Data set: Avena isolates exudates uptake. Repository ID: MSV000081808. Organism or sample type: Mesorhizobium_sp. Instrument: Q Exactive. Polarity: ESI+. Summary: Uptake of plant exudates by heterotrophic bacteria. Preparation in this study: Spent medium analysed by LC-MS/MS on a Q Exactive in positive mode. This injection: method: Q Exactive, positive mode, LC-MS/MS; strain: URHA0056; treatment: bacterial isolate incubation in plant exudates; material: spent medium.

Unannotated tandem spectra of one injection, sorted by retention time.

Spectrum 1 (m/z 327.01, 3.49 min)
**WEAK, 0-15%** 88.0765
**STRONG, 15-100%** 98.9850, 174.9927, 251.0001

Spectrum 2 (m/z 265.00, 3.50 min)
**STRONG, 15-100%** 223.9775, 241.9882, 256.0038

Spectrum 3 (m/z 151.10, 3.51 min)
**STRONG, 15-100%** 58.0662, 59.0741, 89.0605, 122.0322, 134.0604

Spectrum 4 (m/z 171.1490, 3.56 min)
**WEAK, 0-15%** 83.0865
**STRONG, 15-100%** 72.0454, 89.0718, 171.1498

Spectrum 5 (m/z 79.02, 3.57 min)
**WEAK, 0-15%** 62.0195
**STRONG, 15-100%** 61.0118, 63.9988, 79.0222

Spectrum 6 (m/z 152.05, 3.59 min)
**WEAK, 0-15%** 58.0663, 80.9033, 135.0635
**STRONG, 15-100%** 59.0741, 134.0606, 152.0477

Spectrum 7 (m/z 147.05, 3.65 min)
**WEAK, 0-15%** 64.9282, 87.0447, 105.9542
**STRONG, 15-100%** 61.0407, 87.0198, 104.0462, 123.9650, 130.0255

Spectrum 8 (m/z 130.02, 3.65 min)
**WEAK, 0-15%** 74.0974
**STRONG, 15-100%** 69.9933, 87.0197

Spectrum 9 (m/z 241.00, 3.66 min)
**WEAK, 0-15%** 196.9670
**STRONG, 15-100%** 213.9931, 223.9774, 232.0040

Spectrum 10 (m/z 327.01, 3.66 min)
**STRONG, 15-100%** 98.9850, 174.9929, 251.0004

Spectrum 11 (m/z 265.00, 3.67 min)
**STRONG, 15-100%** 223.9776, 241.9882, 256.0039

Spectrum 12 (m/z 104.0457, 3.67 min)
**WEAK, 0-15%** 60.0819, 104.0462
**STRONG, 15-100%** 61.0407

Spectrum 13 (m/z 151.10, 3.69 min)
**WEAK, 0-15%** 134.0517, 139.0891
**STRONG, 15-100%** 58.0661, 59.0739, 89.0605, 122.0323, 134.0604

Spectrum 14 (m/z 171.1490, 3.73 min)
**WEAK, 0-15%** 83.0865
**STRONG, 15-100%** 72.0454, 89.0718, 171.1498

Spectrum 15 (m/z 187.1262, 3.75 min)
**WEAK, 0-15%** 83.0865
**STRONG, 15-100%** 88.0225, 187.1270

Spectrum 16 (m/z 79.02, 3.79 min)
**WEAK, 0-15%** 62.0196
**STRONG, 15-100%** 61.0118, 63.9988, 79.0222

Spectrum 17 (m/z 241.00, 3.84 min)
**STRONG, 15-100%** 213.9933, 223.9775, 232.0038

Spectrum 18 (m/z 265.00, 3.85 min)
**STRONG, 15-100%** 223.9778, 241.9885, 256.0041

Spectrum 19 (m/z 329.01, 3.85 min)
**WEAK, 0-15%** 84.0818, 88.0770, 212.8889, 252.9985
**STRONG, 15-100%** 98.9851, 174.9929, 176.9903

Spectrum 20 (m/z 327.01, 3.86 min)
**STRONG, 15-100%** 98.9851, 174.9932, 251.0009

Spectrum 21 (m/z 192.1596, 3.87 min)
**WEAK, 0-15%** 98.0973, 116.1075, 156.1390
**STRONG, 15-100%** 174.1495, 192.1601

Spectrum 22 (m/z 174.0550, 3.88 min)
**WEAK, 0-15%** 60.0455, 98.9852, 146.0605
**STRONG, 15-100%** 174.0558

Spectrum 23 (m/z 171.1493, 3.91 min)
**WEAK, 0-15%** 83.0865
**STRONG, 15-100%** 72.0454, 89.0719, 171.1499

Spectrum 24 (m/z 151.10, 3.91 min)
**STRONG, 15-100%** 58.0663, 59.0741, 89.0608, 117.9445, 122.0325, 133.0655, 134.0606

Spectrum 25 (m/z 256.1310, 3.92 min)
**WEAK, 0-15%** 156.1392, 175.1532
**STRONG, 15-100%** 174.1496, 256.1318

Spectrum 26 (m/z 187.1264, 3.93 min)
**STRONG, 15-100%** 83.0865, 88.0225, 187.1272

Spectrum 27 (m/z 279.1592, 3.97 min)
**WEAK, 0-15%** 57.0710, 167.0344, 174.1495
**STRONG, 15-100%** 149.0240, 256.0041

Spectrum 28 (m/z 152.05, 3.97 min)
**WEAK, 0-15%** 54.0828, 58.0662, 80.8718, 89.0607, 134.0608
**STRONG, 15-100%** 59.0741, 152.0479

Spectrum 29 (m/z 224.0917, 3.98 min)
**WEAK, 0-15%** 52.9116, 58.9680, 90.9930, 107.0501, 196.9669
**STRONG, 15-100%** 224.0926

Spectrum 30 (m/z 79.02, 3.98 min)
**WEAK, 0-15%** 62.0196
**STRONG, 15-100%** 61.0118, 63.9988, 79.0222

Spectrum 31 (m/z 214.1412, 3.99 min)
**WEAK, 0-15%** 74.0974, 88.0766, 89.0581
**STRONG, 15-100%** 214.1423

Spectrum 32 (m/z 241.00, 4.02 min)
**WEAK, 0-15%** 73.0295
**STRONG, 15-100%** 213.9934, 223.9776, 232.0042

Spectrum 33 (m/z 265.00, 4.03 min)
**STRONG, 15-100%** 223.9776, 241.9883, 256.0040

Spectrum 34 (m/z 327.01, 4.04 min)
**WEAK, 0-15%** 251.0015
**STRONG, 15-100%** 98.9850, 174.9926

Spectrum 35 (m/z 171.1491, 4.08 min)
**WEAK, 0-15%** 83.0865
**STRONG, 15-100%** 72.0454, 89.0719, 171.1499

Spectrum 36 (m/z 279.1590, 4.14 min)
**WEAK, 0-15%** 57.0709, 150.0276, 167.0347, 256.0034
**STRONG, 15-100%** 149.0240, 174.1492

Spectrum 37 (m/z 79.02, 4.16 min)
**WEAK, 0-15%** 62.0196
**STRONG, 15-100%** 61.0118, 63.9989, 79.0222

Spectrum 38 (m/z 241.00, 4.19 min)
**WEAK, 0-15%** 196.9675
**STRONG, 15-100%** 213.9933, 223.9777, 232.0042

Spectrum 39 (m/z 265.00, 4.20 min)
**STRONG, 15-100%** 223.9777, 241.9884, 256.0041

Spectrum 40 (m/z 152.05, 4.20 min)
**WEAK, 0-15%** 58.0662, 89.0607, 91.0551, 125.9526
**STRONG, 15-100%** 59.0741, 152.0478

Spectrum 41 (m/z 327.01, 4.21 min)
**STRONG, 15-100%** 98.9851, 174.9930, 251.0007

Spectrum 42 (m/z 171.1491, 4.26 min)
**WEAK, 0-15%** 83.0865
**STRONG, 15-100%** 72.0454, 89.0719, 171.1499

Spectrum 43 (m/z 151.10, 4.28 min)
**STRONG, 15-100%** 58.0662, 59.0740, 89.0606, 91.0552, 93.0711, 112.8540

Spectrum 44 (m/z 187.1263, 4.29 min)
**WEAK, 0-15%** 83.0866
**STRONG, 15-100%** 88.0225, 187.1270

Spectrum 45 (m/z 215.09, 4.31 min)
**WEAK, 0-15%** 74.0974
**STRONG, 15-100%** 76.0767, 116.1078, 215.0899

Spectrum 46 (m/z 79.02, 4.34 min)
**WEAK, 0-15%** 62.0195
**STRONG, 15-100%** 61.0117, 63.9988, 79.0222

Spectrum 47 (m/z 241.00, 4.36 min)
**STRONG, 15-100%** 213.9932, 223.9773, 232.0040

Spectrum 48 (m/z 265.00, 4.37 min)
**STRONG, 15-100%** 223.9775, 241.9882, 256.0040

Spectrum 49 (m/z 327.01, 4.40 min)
**STRONG, 15-100%** 98.9850, 174.9929, 251.0015

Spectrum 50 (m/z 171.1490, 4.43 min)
**WEAK, 0-15%** 83.0865
**STRONG, 15-100%** 72.0454, 89.0718, 171.1498

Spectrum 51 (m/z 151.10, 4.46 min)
**STRONG, 15-100%** 57.0514, 58.0662, 59.0741, 71.0261, 89.0606, 128.8341

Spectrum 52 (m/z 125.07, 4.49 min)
**WEAK, 0-15%** 50.9556, 69.0458, 82.0661, 97.0405, 108.0691
**STRONG, 15-100%** 111.0213, 125.0716

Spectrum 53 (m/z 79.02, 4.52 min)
**WEAK, 0-15%** 62.0196
**STRONG, 15-100%** 61.0117, 63.9988, 79.0222

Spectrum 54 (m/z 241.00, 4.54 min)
**WEAK, 0-15%** 64.0598, 73.0294, 73.9901, 94.1073, 140.9189, 212.8950
**STRONG, 15-100%** 213.9936, 223.9776, 232.0040

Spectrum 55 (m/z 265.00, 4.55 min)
**STRONG, 15-100%** 223.9777, 241.9884, 256.0040

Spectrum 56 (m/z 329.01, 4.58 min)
**WEAK, 0-15%** 251.0013
**STRONG, 15-100%** 98.9850, 174.9929, 176.9899

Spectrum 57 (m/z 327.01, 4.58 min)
**STRONG, 15-100%** 98.9850, 174.9928, 251.0005

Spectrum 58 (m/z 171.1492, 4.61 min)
**WEAK, 0-15%** 83.0865
**STRONG, 15-100%** 72.0454, 89.0719, 171.1499

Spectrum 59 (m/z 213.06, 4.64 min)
**WEAK, 0-15%** 83.0222, 90.0923, 196.0334
**STRONG, 15-100%** 88.0766, 153.0278, 213.0601

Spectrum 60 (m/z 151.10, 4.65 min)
**STRONG, 15-100%** 58.0663, 59.0741, 89.0606
